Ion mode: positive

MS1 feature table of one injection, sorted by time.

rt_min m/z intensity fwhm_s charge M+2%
16.18 273.165 2.8e1 6 - -
16.18 484.460 2.4e1 10 - -
16.18 170.096 1.6e1 7 - -
16.18 414.251 1.1e1 5 - -
16.19 612.488 2.0e1 4 - -
16.19 136.028 1.0e1 5 - -
16.19 588.501 4.3e1 3 - -
16.19 600.503 4.2e1 13 - -
16.19 569.540 3.8e1 8 - -
16.19 413.255 3.2e1 4 - -
16.19 706.656 3.2e1 5 - -
16.19 714.628 2.8e1 4 - -
16.20 551.498 4.3e1 27 - -
16.20 561.480 3.0e1 11 - -
16.20 559.466 2.8e1 5 - -
16.21 630.557 5.0e1 4 - -
16.21 656.564 3.9e1 12 - -
16.21 617.534 3.9e1 4 - -
16.21 441.276 3.5e1 5 - -
16.21 586.481 3.1e1 4 - -
16.21 703.631 2.2e1 5 - -
16.22 647.581 4.5e1 14 - -
16.22 567.534 4.4e1 3 - -
16.22 184.984 4.2e1 14 - -
16.22 700.624 3.7e1 11 - -
16.22 265.956 3.1e1 5 - -
16.22 629.533 2.9e1 4 - -
16.22 486.474 1.9e1 3 - -
16.22 731.654 1.9e1 4 - -
16.22 499.484 1.5e1 6 - -
16.22 813.640 1.1e1 4 - -
16.23 652.614 5.8e1 7 1 -
16.23 649.591 4.9e1 7 - -
16.23 577.503 4.1e1 4 - -
16.23 654.573 3.7e1 5 - -
16.23 570.541 2.9e1 8 - -
16.23 696.612 2.8e1 11 - -
16.23 111.526 2.8e1 11 - -
16.23 601.508 2.7e1 4 - -
16.23 124.090 1.6e1 4 - -
16.24 702.614 3.9e1 4 - -
16.24 534.478 3.4e1 4 - -
16.24 514.492 2.8e1 4 - -
16.24 518.445 1.7e1 8 - -
16.24 497.467 1.6e1 3 - -
16.24 726.609 1.4e1 4 - -
16.24 623.583 4.7e1 16 - -
16.24 586.496 3.5e1 3 - -
16.24 506.440 2.2e1 4 - -
16.24 500.487 1.7e1 6 - -
16.24 519.429 1.5e1 3 - -
16.24 197.974 1.1e1 4 - -
16.25 644.558 5.0e1 4 - -
16.25 537.489 2.6e1 4 - -
16.25 427.282 2.1e1 5 - -
16.25 751.605 2.0e1 3 - -
16.25 419.301 1.6e1 4 - -
16.25 515.327 1.5e1 6 - -
16.25 147.933 1.1e1 6 - -
16.25 472.457 9.1e0 4 - -
16.26 588.515 4.8e1 3 - -
16.26 565.512 4.5e1 9 - -
16.26 522.466 4.3e1 8 - -
16.26 633.111 3.4e1 4 - -
16.26 544.450 2.7e1 5 - -
16.26 612.502 2.5e1 5 - -
16.26 158.968 2.4e1 9 - -
16.26 635.105 2.4e1 2 - -
16.26 243.885 2.0e1 6 - -
16.26 129.996 1.9e1 3 - -
16.26 100.019 8.1e0 3 - -
16.27 510.471 4.4e1 19 - -
16.27 597.566 3.5e1 5 - -
16.27 215.120 2.7e1 8 - -
16.27 111.523 2.4e1 7 - -
16.27 494.446 1.9e1 4 - -
16.28 690.635 4.6e1 7 - -
16.28 546.474 3.6e1 4 - -
16.28 471.303 2.4e1 4 - -
16.28 103.962 1.9e1 3 - -
16.28 443.305 1.4e1 6 - -
16.28 761.679 1.4e1 3 - -
16.28 505.407 1.1e1 4 - -
16.29 614.523 4.4e1 21 - -
16.29 619.554 4.2e1 5 - -
16.29 520.451 3.8e1 7 - -
16.29 105.962 1.0e1 7 - -
16.30 567.524 4.9e1 5 - -
16.30 635.595 4.6e1 8 - -
16.30 498.481 2.5e1 4 - -
16.30 740.646 2.3e1 4 - -
16.30 638.597 5.6e1 10 - -
16.30 562.493 5.5e1 7 - -
16.30 574.494 5.1e1 6 - -
16.30 146.983 4.1e1 21 - -
16.30 226.948 3.7e1 18 - -
16.30 544.458 2.0e1 3 - -
16.30 482.437 1.9e1 4 - -
16.31 609.561 5.3e1 4 - -
16.31 581.550 4.2e1 10 - -
